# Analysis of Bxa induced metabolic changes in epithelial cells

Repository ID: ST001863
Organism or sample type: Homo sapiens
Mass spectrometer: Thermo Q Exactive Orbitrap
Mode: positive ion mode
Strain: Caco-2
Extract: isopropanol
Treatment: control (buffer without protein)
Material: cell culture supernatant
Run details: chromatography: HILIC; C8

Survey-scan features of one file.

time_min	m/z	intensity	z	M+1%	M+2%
9.24	170.081	3.0e5	-	-	-
9.25	196.170	2.3e5	-	-	-
9.26	125.986	1.1e6	-	-	-
9.27	118.086	9.7e5	-	-	-
9.28	263.146	1.2e6	1	8	1
9.30	292.198	7.6e5	1	10	-
9.30	197.101	2.8e5	-	-	-
9.32	175.119	2.2e7	1	7	-
9.32	349.231	1.7e6	-	-	-
9.32	259.072	4.8e5	1	7	-
9.33	197.101	3.6e5	-	-	-
9.34	350.234	2.1e5	1	7	-
9.34	144.102	5.8e5	1	7	-
9.34	371.213	3.8e5	1	13	-
9.34	318.214	2.2e5	1	14	-
9.36	189.135	2.7e5	1	6	-
9.39	125.986	7.0e5	-	-	-
9.39	118.086	5.9e5	-	-	-
9.39	332.230	3.4e5	1	14	-
9.40	110.071	2.5e5	-	-	-
9.40	158.117	1.8e6	1	0	-
9.42	110.071	3.5e5	-	-	-
9.44	133.097	2.3e5	-	-	-
9.45	118.086	5.4e5	-	-	-
9.46	176.122	4.7e5	-	-	-
9.46	196.170	2.1e5	-	-	-
9.50	229.155	5.4e5	1	11	-
9.51	116.071	3.9e5	1	4	-
9.51	156.077	5.1e6	1	7	-
9.51	110.071	5.7e5	1	4	-
9.51	133.097	3.6e5	1	6	-
9.52	178.059	4.8e5	-	-	-
9.52	116.071	3.9e5	1	4	-
9.52	189.135	3.0e5	1	7	2
9.54	147.113	1.7e7	-	-	-
9.54	84.081	1.7e6	-	-	-
9.55	231.065	3.9e5	1	7	-
9.56	130.086	9.4e6	1	6	-
9.56	477.271	3.7e5	1	17	2
9.56	499.253	3.0e5	1	15	3
9.56	147.113	1.8e7	1	7	-
9.56	169.095	6.6e5	1	5	-
9.56	129.102	5.0e5	1	3	-
9.57	84.081	1.5e6	1	5	-
9.58	131.089	6.2e5	-	-	-
9.58	205.155	2.2e5	-	-	-
9.58	84.081	1.4e6	-	-	-
9.59	130.086	8.7e6	1	0	-
9.62	205.155	4.4e5	1	8	1
9.67	125.986	4.3e5	-	-	-
9.68	110.071	2.3e5	-	-	-
9.73	125.986	4.5e5	-	-	-
9.73	198.185	3.2e5	-	-	-
9.74	196.170	2.4e5	-	-	-
9.75	122.071	5.3e5	-	-	-
9.77	122.071	1.3e6	1	9	-
9.78	144.048	7.2e5	1	3	-
9.78	122.071	1.7e6	1	7	-
9.79	122.071	2.7e6	1	4	-
9.82	265.112	4.4e7	1	14	5
9.82	118.086	2.2e5	-	-	-
9.83	144.048	2.0e6	1	6	4
9.83	123.075	2.8e5	1	3	-
9.84	122.071	4.5e6	1	6	-
9.93	203.150	2.2e6	1	9	-
9.95	118.086	3.2e5	-	-	-
9.96	198.185	3.4e5	-	-	-
9.96	227.114	2.7e5	1	10	-
9.97	175.119	2.5e5	1	6	-
9.97	156.077	2.2e5	-	-	-
10.00	125.986	3.9e5	-	-	-
10.03	188.176	1.2e6	1	10	-
10.06	196.170	2.5e5	-	-	-
10.07	198.185	3.6e5	-	-	-
10.08	118.086	3.4e5	-	-	-
10.12	198.185	3.6e5	-	-	-
10.17	170.092	2.4e5	-	-	-
10.19	198.185	3.6e5	-	-	-
10.24	198.185	3.6e5	-	-	-
10.28	196.170	2.7e5	-	-	-
10.36	229.155	2.4e5	1	12	-
10.37	198.185	3.4e5	-	-	-
10.37	196.170	2.5e5	-	-	-
10.39	175.119	2.8e5	-	-	-
10.41	300.646	1.9e6	2	24	-
10.42	600.284	1.8e6	1	24	5
10.42	291.640	1.6e6	2	23	-
10.42	582.273	9.6e5	1	24	5
10.42	125.986	2.7e5	-	-	-
10.44	175.144	5.1e5	1	9	-
10.52	196.170	2.3e5	-	-	-
10.54	343.646	3.4e5	1	3	-
10.55	343.145	1.2e6	-	-	-
10.58	280.092	1.6e6	1	8	-
10.58	258.110	4.2e6	1	9	1
10.65	196.170	2.4e5	-	-	-
10.70	196.170	2.5e5	-	-	-
10.74	125.986	2.5e5	-	-	-
10.75	125.986	2.6e5	-	-	-
10.82	125.986	2.5e5	-	-	-
10.91	198.185	3.8e5	-	-	-
10.97	125.986	2.5e5	-	-	-
11.02	125.986	2.4e5	-	-	-
11.06	125.986	2.4e5	-	-	-
11.08	198.185	3.5e5	-	-	-
11.13	118.086	2.8e5	-	-	-
11.14	198.185	3.7e5	-	-	-
11.21	198.185	3.5e5	-	-	-
11.25	198.185	3.7e5	-	-	-
11.25	125.986	2.4e5	-	-	-
11.30	198.185	3.6e5	-	-	-
11.35	198.185	3.7e5	-	-	-
11.38	198.185	3.5e5	-	-	-
11.41	198.185	3.6e5	-	-	-
11.44	125.986	2.3e5	-	-	-
11.45	189.160	1.4e6	1	10	-
11.50	198.185	3.7e5	-	-	-
11.53	125.986	2.2e5	-	-	-
11.57	198.185	3.6e5	-	-	-
11.65	125.986	2.2e5	-	-	-
11.65	198.185	3.7e5	-	-	-
11.77	198.185	3.6e5	-	-	-
11.79	198.185	3.7e5	-	-	-
11.87	198.185	3.8e5	-	-	-
11.89	198.185	3.5e5	-	-	-
11.92	198.185	3.8e5	-	-	-
12.02	198.185	3.6e5	-	-	-
12.04	198.185	3.6e5	1	15	-
12.13	198.185	3.9e5	-	-	-
12.24	198.185	3.8e5	-	-	-
12.30	125.986	2.0e5	-	-	-
12.32	198.185	3.8e5	-	-	-
12.42	198.185	3.8e5	-	-	-
12.45	198.185	3.7e5	-	-	-
12.46	125.986	2.0e5	-	-	-
12.53	198.185	3.8e5	-	-	-
12.63	125.986	2.0e5	-	-	-
12.75	198.185	3.9e5	-	-	-
12.79	198.185	3.7e5	-	-	-
12.82	198.185	3.7e5	-	-	-
12.87	198.185	3.7e5	-	-	-
12.99	198.185	3.8e5	-	-	-
13.01	141.959	2.1e5	-	-	-
13.08	198.185	3.7e5	-	-	-
13.09	196.170	2.9e5	-	-	-
13.11	198.185	3.9e5	-	-	-
13.34	141.959	2.2e5	-	-	-
13.35	141.959	2.1e5	-	-	-
13.53	198.185	3.8e5	-	-	-
13.59	198.185	3.8e5	-	-	-
13.65	198.185	3.9e5	-	-	-
13.69	214.090	2.5e6	-	-	-
13.69	198.185	3.7e5	-	-	-
13.72	198.185	3.7e5	-	-	-
13.75	198.185	3.8e5	-	-	-
13.83	198.185	3.7e5	-	-	-
13.87	198.185	3.6e5	-	-	-
13.91	198.185	3.8e5	-	-	-
14.02	198.185	3.8e5	-	-	-
14.27	198.185	3.8e5	-	-	-
14.27	196.170	2.9e5	-	-	-
14.49	198.185	3.8e5	-	-	-
14.52	198.185	3.7e5	-	-	-
14.54	203.081	9.6e5	1	8	-
14.54	202.078	2.6e5	-	-	-
14.62	141.959	2.6e5	-	-	-
14.69	196.170	2.8e5	-	-	-
14.72	141.959	2.4e5	-	-	-
14.81	196.170	2.8e5	-	-	-
14.95	198.185	3.8e5	-	-	-
15.09	141.959	2.5e5	-	-	-
15.16	196.170	2.8e5	-	-	-
15.23	198.185	3.8e5	-	-	-
15.50	198.185	3.8e5	-	-	-
15.70	198.185	3.8e5	-	-	-
15.71	141.959	2.7e5	-	-	-
15.83	198.185	3.7e5	-	-	-
15.90	198.185	3.7e5	-	-	-
15.95	198.185	2.3e5	-	-	-
